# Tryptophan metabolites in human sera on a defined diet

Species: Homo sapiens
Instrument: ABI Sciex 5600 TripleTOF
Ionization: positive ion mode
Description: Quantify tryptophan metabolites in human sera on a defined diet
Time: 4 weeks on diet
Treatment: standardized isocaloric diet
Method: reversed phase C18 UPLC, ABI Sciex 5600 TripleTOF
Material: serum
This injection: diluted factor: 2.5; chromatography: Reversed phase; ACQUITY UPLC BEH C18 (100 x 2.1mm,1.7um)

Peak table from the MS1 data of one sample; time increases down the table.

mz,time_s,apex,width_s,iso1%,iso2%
222.175,727,1.2e2,18,-,-
277.247,729,7.2e2,7,30,-
368.282,729,4.8e2,44,-,-
423.285,729,4.0e2,18,-,-
341.132,729,2.5e2,28,-,-
392.330,729,2.5e2,16,-,-
251.208,729,1.2e2,11,-,-
203.164,729,1.2e2,23,-,-
487.348,731,2.3e2,16,-,-
293.264,731,1.3e2,21,-,-
179.161,731,1.2e2,16,-,-
352.351,731,1.0e2,34,-,-
177.072,734,4.5e2,11,-,-
255.237,736,7.0e2,11,-,-
297.200,736,5.7e2,18,-,-
283.221,736,4.6e2,16,-,-
121.112,736,4.2e2,18,-,-
381.327,736,3.7e2,18,-,-
396.288,736,2.8e2,16,-,-
467.284,736,2.8e2,11,-,-
227.187,736,2.2e2,21,-,-
291.191,736,1.9e2,23,-,-
396.320,736,1.9e2,14,-,-
301.177,736,1.5e2,37,-,-
407.806,736,1.4e2,23,-,-
290.241,736,1.3e2,28,-,-
123.109,736,9.4e1,30,-,-
383.285,738,4.7e2,28,-,-
220.135,738,2.5e2,140,-,-
169.103,738,1.1e2,28,-,-
418.305,741,3.7e2,16,-,-
365.236,741,3.4e2,14,-,-
395.377,741,1.7e2,32,-,-
365.270,741,9.4e1,16,-,-
398.359,743,1.8e2,18,-,-
340.211,743,9.1e1,18,-,-
211.155,745,5.3e2,11,-,-
125.106,745,4.0e2,9,-,-
215.149,745,2.7e2,14,-,-
306.239,745,2.6e2,14,-,-
153.105,745,1.8e2,28,-,-
343.248,745,1.7e2,28,-,-
362.311,745,1.3e2,21,-,-
213.171,748,5.4e2,14,-,-
491.376,748,5.3e2,14,-,-
337.236,748,4.7e2,9,-,-
427.279,748,3.5e2,46,-,-
266.242,748,2.8e2,14,-,-
339.256,748,2.8e2,25,-,-
163.164,748,2.7e2,18,-,-
169.139,748,2.4e2,11,-,-
401.299,748,1.9e2,14,-,-
219.159,748,1.8e2,14,-,-
155.121,748,1.6e2,44,-,-
265.208,748,1.6e2,32,-,-
242.310,748,1.6e2,11,-,-
235.156,748,1.4e2,37,-,-
171.157,748,1.2e2,11,-,-
164.161,748,1.2e2,23,-,-
447.312,750,5.9e2,14,-,-
217.128,750,5.1e2,28,-,-
225.209,750,4.2e2,9,-,-
269.277,750,4.0e2,32,-,-
399.310,750,3.6e2,18,-,-
207.196,750,3.3e2,9,-,-
189.183,750,2.7e2,14,-,-
261.167,750,2.6e2,18,-,-
327.254,750,1.6e2,28,-,-
221.140,750,1.4e2,25,-,-
123.092,750,1.3e2,34,-,-
497.328,752,7.0e2,14,-,-
124.975,752,6.1e2,16,-,-
395.251,752,6.0e2,9,-,-
243.135,752,6.0e2,9,-,-
499.351,752,5.4e2,16,-,-
223.193,752,5.2e2,16,-,-
124.098,752,5.1e2,18,-,-
461.324,752,5.0e2,14,-,-
237.209,752,4.9e2,16,-,-
98.969,752,4.6e2,18,-,-
371.145,752,4.6e2,11,-,-
108.090,752,4.5e2,16,-,-
479.391,752,4.5e2,16,-,-
307.187,752,4.2e2,18,-,-
448.314,752,4.0e2,16,-,-
251.264,752,3.8e2,25,-,-
126.973,752,3.7e2,23,-,-
121.112,752,3.6e2,11,-,-
293.243,752,3.4e2,21,-,-
251.189,752,3.1e2,14,-,-
179.125,752,3.1e2,30,-,-
135.130,752,3.0e2,16,-,-
100.965,752,2.7e2,18,-,-
372.226,752,2.4e2,28,-,-
163.127,752,2.4e2,14,-,-
188.075,752,2.3e2,37,-,-
151.127,752,2.2e2,9,-,-
118.133,752,2.2e2,78,-,-
136.125,752,2.2e2,44,-,-
133.114,752,2.1e2,11,-,-
419.249,752,2.0e2,23,-,-
212.187,752,1.9e2,23,-,-
84.003,752,1.8e2,124,-,-
140.082,752,1.8e2,30,-,-
403.827,752,1.8e2,14,-,-
149.109,752,1.7e2,11,-,-
91.061,752,1.6e2,28,-,-
143.972,752,1.5e2,14,-,-
84.966,752,1.2e2,9,-,-
147.130,752,1.2e2,25,-,-
165.106,752,1.1e2,14,-,-
309.202,754,6.6e2,16,-,-
53.016,754,4.6e2,159,-,-
269.204,754,3.9e2,18,-,-
153.142,754,3.2e2,14,-,-
455.317,754,2.4e2,23,-,-
95.093,754,1.8e2,103,-,-
377.785,754,1.8e2,62,-,-
123.127,754,1.7e2,23,-,-
364.251,757,5.1e2,18,-,-
393.261,757,4.9e2,23,-,-
233.252,757,1.9e2,34,-,-
199.189,757,1.3e2,34,-,-
183.157,757,1.3e2,9,-,-
429.335,759,6.0e2,9,-,-
337.205,759,4.4e2,74,-,-
370.301,759,4.3e2,39,-,-
341.271,759,4.1e2,21,-,-
404.341,759,3.6e2,12,-,-
383.373,759,2.9e2,18,-,-
411.246,759,2.3e2,28,-,-
69.049,759,1.9e2,182,-,-
412.825,759,1.8e2,18,-,-
415.286,759,1.5e2,23,-,-
400.315,759,1.3e2,16,-,-
270.280,759,1.2e2,18,-,-
90.514,759,9.6e1,23,-,-
403.339,761,7.0e2,12,-,-
319.228,761,4.0e2,28,-,-
330.300,764,2.9e2,34,-,-
436.337,764,2.4e2,12,-,-
214.203,764,2.2e2,23,-,-
199.116,764,9.0e1,14,-,-
184.092,766,5.7e2,51,-,-
401.296,766,4.5e2,11,-,-
353.286,766,3.3e2,18,-,-
185.135,766,2.7e2,18,-,-
273.198,766,2.3e2,62,-,-
293.168,766,8.0e1,23,-,-
349.230,768,3.8e2,14,-,-
351.325,768,3.7e2,55,-,-
265.208,768,3.1e2,9,-,-
295.278,768,2.5e2,9,-,-
446.326,768,1.5e2,14,-,-
407.250,768,1.2e2,21,-,-
237.133,768,1.0e2,34,-,-
466.346,771,7.1e2,18,-,-
441.297,771,4.2e2,16,-,-
449.395,771,3.8e2,9,-,-
409.267,771,3.1e2,21,-,-
385.385,771,2.0e2,16,-,-
391.253,771,1.4e2,21,-,-
427.319,771,1.4e2,14,-,-
305.195,773,3.4e2,21,-,-
483.409,773,3.1e2,16,-,-
359.367,773,2.9e2,28,-,-
313.174,773,2.6e2,16,-,-
235.229,773,2.0e2,21,-,-
440.319,773,1.6e2,23,-,-
387.282,773,1.5e2,18,-,-
467.320,773,1.4e2,16,-,-
495.316,775,6.1e2,11,-,-
439.377,775,5.1e2,11,-,-
455.317,775,4.8e2,9,-,-
369.273,775,3.1e2,9,-,-
263.266,775,3.1e2,28,-,-
273.287,775,2.7e2,18,-,-
396.290,775,2.3e2,18,-,-
374.271,775,2.2e2,55,-,-
311.276,775,1.6e2,21,-,-
369.309,775,1.6e2,21,-,-
351.827,775,1.6e2,32,-,-
336.168,775,1.4e2,30,-,-
391.819,775,1.4e2,25,-,-
197.173,775,1.2e2,23,-,-
229.221,775,1.1e2,18,-,-
329.269,777,7.2e2,12,-,-
380.322,777,6.4e2,12,33,-
366.269,777,6.3e2,28,-,-
272.290,777,4.1e2,14,-,-
353.277,777,3.5e2,23,-,-
295.272,777,2.8e2,14,-,-
262.281,777,2.8e2,34,-,-
306.314,777,2.3e2,28,-,-
374.276,777,2.2e2,14,-,-
317.209,777,1.9e2,30,-,-
400.317,777,1.7e2,23,-,-
378.373,777,1.6e2,11,-,-
363.223,777,1.4e2,14,-,-
200.187,777,1.3e2,25,-,-
183.158,777,1.2e2,9,-,-
351.272,780,3.9e2,16,-,-
209.211,780,3.7e2,14,-,-
454.339,780,3.6e2,14,-,-
172.150,780,3.4e2,28,-,-
323.219,780,3.3e2,37,-,-
498.402,780,2.8e2,11,-,-
186.168,780,2.2e2,30,-,-
315.210,780,2.0e2,32,-,-
326.269,780,1.8e2,23,-,-
445.419,780,1.7e2,23,-,-
355.250,780,1.4e2,25,-,-
191.199,780,1.3e2,25,-,-
327.116,780,1.0e2,16,-,-
227.189,782,5.2e2,7,-,-
425.266,782,4.6e2,14,-,-
343.826,782,3.5e2,46,-,-
340.320,782,3.4e2,11,-,-
135.129,782,3.0e2,16,-,-
91.061,782,1.7e2,14,-,-
250.243,782,1.7e2,11,-,-
407.798,782,1.3e2,28,-,-
391.879,782,1.0e2,32,-,-
371.861,782,9.2e1,25,-,-
371.366,784,5.5e2,14,-,-
363.254,784,2.3e2,9,-,-
411.819,787,6.1e2,103,-,-
291.190,787,6.1e2,23,-,-
335.257,787,3.2e2,14,-,-
251.227,787,3.0e2,41,-,-
404.323,787,2.8e2,28,-,-
370.298,787,2.8e2,21,-,-
308.256,787,2.6e2,21,-,-
488.880,787,2.4e2,18,-,-
390.818,787,2.2e2,51,-,-
330.240,787,1.4e2,23,-,-
179.125,787,1.2e2,23,-,-
347.199,789,2.5e2,14,-,-
272.294,789,2.4e2,28,-,-
356.333,789,2.2e2,21,-,-
237.209,789,1.7e2,37,-,-
359.263,791,5.0e2,14,-,-
425.816,791,3.6e2,9,-,-
237.172,791,3.4e2,11,-,-
400.816,791,3.3e2,16,-,-
392.302,791,2.9e2,9,-,-
365.274,791,2.5e2,37,-,-
403.798,791,2.5e2,11,-,-
111.126,791,2.5e2,14,-,-
479.384,791,1.7e2,16,-,-
436.398,791,1.2e2,11,-,-
381.276,794,7.1e2,16,35,-
423.282,794,5.7e2,14,-,-
307.223,794,5.5e2,9,-,-
322.311,794,5.2e2,18,-,-
479.355,794,3.5e2,7,-,-
279.225,794,3.4e2,18,-,-
383.347,794,3.3e2,23,-,-
261.175,794,3.3e2,25,-,-
377.311,794,3.1e2,21,-,-
253.170,794,2.7e2,18,-,-
291.229,794,2.2e2,9,-,-
363.219,794,2.1e2,32,-,-
334.349,794,1.6e2,14,-,-
409.387,796,5.4e2,14,-,-
241.206,796,4.5e2,23,-,-
351.219,796,4.3e2,7,-,-
309.241,796,4.1e2,14,32,-
399.810,796,2.2e2,16,-,-
269.242,796,1.4e2,14,-,-
415.319,798,4.9e2,9,-,-
479.322,798,4.8e2,18,-,-
461.340,798,4.7e2,11,-,-
149.073,798,3.6e2,18,-,-
213.168,798,2.8e2,25,-,-
409.301,798,2.5e2,14,-,-
321.240,798,1.9e2,51,-,-
355.151,798,1.7e2,44,-,-
395.280,798,1.7e2,16,-,-
189.182,798,1.5e2,37,-,-
295.183,798,1.3e2,21,-,-
221.176,800,5.8e2,9,-,-
243.237,800,4.7e2,23,-,-
255.226,800,2.6e2,30,-,-
217.128,803,6.8e2,9,-,-
276.262,803,4.8e2,23,-,-
282.280,803,4.6e2,14,-,-
383.354,803,4.2e2,25,-,-
487.878,803,4.1e2,11,-,-
313.180,803,3.5e2,18,-,-
256.259,803,3.4e2,12,-,-
462.878,803,3.0e2,9,-,-
150.141,803,2.9e2,18,-,-
403.828,803,2.8e2,34,-,-
391.375,803,2.5e2,18,-,-
293.206,803,2.4e2,21,-,-
215.149,803,2.2e2,46,-,-
121.112,803,2.1e2,28,-,-
361.279,803,2.1e2,14,-,-
263.191,803,2.1e2,87,-,-
423.324,803,2.0e2,23,-,-
355.324,803,2.0e2,16,-,-
424.322,803,1.9e2,21,-,-
219.234,803,1.5e2,51,-,-
361.209,803,1.3e2,9,-,-
194.138,803,1.2e2,14,-,-
220.202,803,1.2e2,18,-,-
113.142,803,1.2e2,32,-,-
465.362,805,6.6e2,16,-,-
480.362,805,5.1e2,25,-,-
255.259,805,4.2e2,16,-,-
410.335,805,2.6e2,11,-,-
418.848,805,2.0e2,11,-,-
409.362,807,6.7e2,7,-,-
323.255,807,3.6e2,16,-,-
421.832,807,3.4e2,11,-,-
384.367,807,3.1e2,60,-,-
449.342,807,3.0e2,9,-,-
253.243,807,1.5e2,23,-,-
367.251,810,7.0e2,21,-,-
366.271,810,5.6e2,11,-,-
441.347,810,4.0e2,28,-,-
159.153,810,3.8e2,11,-,-
199.189,810,3.2e2,30,-,-
378.305,810,3.0e2,14,-,-
466.374,810,2.9e2,11,-,-
396.835,810,2.1e2,9,-,-
325.275,810,2.0e2,28,-,-
416.322,810,1.8e2,23,-,-
355.281,810,1.8e2,14,-,-
499.393,810,1.8e2,16,-,-
366.340,812,6.9e2,16,38,-
344.353,812,6.0e2,21,-,-
375.332,812,5.7e2,11,-,-
387.317,812,4.9e2,11,-,-
251.192,812,3.5e2,14,-,-
211.133,812,3.0e2,14,-,-
289.285,812,2.4e2,16,-,-
449.305,812,1.8e2,32,-,-
156.153,812,1.6e2,32,-,-
142.136,812,1.6e2,32,-,-
67.033,814,6.7e2,113,-,-
366.274,814,5.1e2,9,-,-
275.231,814,3.8e2,16,-,-
149.146,814,3.6e2,18,-,-
179.197,814,2.9e2,30,-,-
460.351,814,2.6e2,14,-,-
165.179,814,2.6e2,28,-,-
184.188,814,2.2e2,32,-,-
170.171,814,2.1e2,37,-,-
210.207,814,2.1e2,28,-,-
343.284,814,1.4e2,18,-,-
123.127,814,1.2e2,25,-,-
364.324,817,6.4e2,39,-,-
430.428,817,4.3e2,39,-,-
212.222,817,2.7e2,14,-,-
311.259,817,2.5e2,46,-,-
421.375,817,1.3e2,21,-,-
365.235,819,4.9e2,9,-,-
223.193,819,4.1e2,14,-,-
207.195,819,3.2e2,11,-,-
343.251,819,2.6e2,21,-,-
234.116,819,1.2e2,14,-,-
390.815,819,1.0e2,30,-,-
363.292,819,9.8e1,32,-,-
241.278,819,9.2e1,30,-,-
123.091,819,7.0e1,28,-,-
214.203,821,6.6e2,14,-,-
429.333,821,5.7e2,16,-,-
193.178,821,5.3e2,14,-,-
494.889,821,4.7e2,14,-,-
361.317,821,4.4e2,30,-,-
197.174,821,4.0e2,18,-,-
211.192,821,3.9e2,18,-,-
175.165,821,3.3e2,12,-,-
299.253,821,2.7e2,9,-,-
349.327,821,2.6e2,30,-,-
446.362,821,2.6e2,21,-,-
339.294,821,2.2e2,28,-,-
407.330,821,2.1e2,16,-,-
332.269,821,1.8e2,18,-,-
433.314,821,1.2e2,16,-,-
182.173,821,1.2e2,37,-,-
139.124,821,1.1e2,74,-,-
247.268,821,1.0e2,18,-,-
250.204,823,6.3e2,18,-,-
209.175,823,4.9e2,14,-,-
179.161,823,4.9e2,18,-,-
198.206,823,4.1e2,12,-,-
200.185,823,3.8e2,16,-,-
362.344,823,3.6e2,9,-,-
227.189,823,3.6e2,14,-,-
417.344,823,3.5e2,14,59,-
397.357,823,3.1e2,21,-,-
163.163,823,2.9e2,12,-,-
425.860,823,2.7e2,11,-,-
208.191,823,2.7e2,9,-,-
191.162,823,2.7e2,9,-,-
173.149,823,2.6e2,12,-,-
161.147,823,2.6e2,18,-,-
